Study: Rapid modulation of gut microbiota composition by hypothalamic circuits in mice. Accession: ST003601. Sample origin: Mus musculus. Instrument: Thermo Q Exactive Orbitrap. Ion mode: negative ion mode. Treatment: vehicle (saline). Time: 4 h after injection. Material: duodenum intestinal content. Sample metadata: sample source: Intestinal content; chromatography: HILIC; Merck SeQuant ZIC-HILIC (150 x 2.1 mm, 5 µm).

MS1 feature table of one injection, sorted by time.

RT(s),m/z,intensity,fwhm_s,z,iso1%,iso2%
1802,117.0572,3.0e4,51,-,-,-
1802,174.9651,2.3e4,39,-,-,-
1802,160.0628,2.1e4,55,-,-,-
1805,182.9980,3.5e5,138,-,-,-
1805,229.0063,2.4e5,244,-,-,-
1805,137.0004,4.7e4,19,-,-,-
1805,197.0231,3.9e4,174,-,-,-
1805,92.0107,3.8e4,48,-,-,-
1805,251.8385,3.6e4,26,-,-,-
1805,94.0122,2.9e4,61,-,-,-
1805,266.1506,2.6e4,26,-,-,-
1805,180.9739,2.2e4,39,-,-,-
1805,151.0525,2.1e4,35,-,-,-
1805,211.0367,2.0e4,23,-,-,-
1808,182.9829,4.8e5,84,-,-,-
1808,91.0284,1.6e5,23,-,-,-
1808,82.9465,5.8e4,248,-,-,-
1808,340.2041,3.6e4,55,-,-,-
1808,208.8456,2.9e4,39,-,-,-
1808,286.1412,2.6e4,42,-,-,-
1808,62.0014,2.5e4,48,-,-,-
1808,134.0509,2.4e4,52,-,-,-
1808,125.0258,2.2e4,39,-,-,-
1808,304.2363,2.0e4,39,-,-,-
1808,62.9925,1.7e4,23,-,-,-
1811,134.8960,7.7e4,35,-,-,-
1811,119.0363,2.9e4,142,-,-,-
1811,172.0988,2.6e4,35,-,-,-
1815,183.0053,1.0e5,35,-,-,-
1815,112.9819,3.7e4,61,-,-,-
1815,185.0574,2.8e4,68,-,-,-
1815,295.8202,2.7e4,58,-,-,-
1815,110.9771,2.7e4,23,-,-,-
1818,72.9933,8.7e4,322,-,-,-
1818,164.0118,2.3e4,26,-,-,-
1821,182.9786,1.4e5,110,-,-,-
1821,61.9863,7.3e4,23,-,-,-
1821,135.0519,2.7e4,122,-,-,-
1821,146.9480,2.6e4,39,-,-,-
1821,177.0425,2.6e4,32,-,-,-
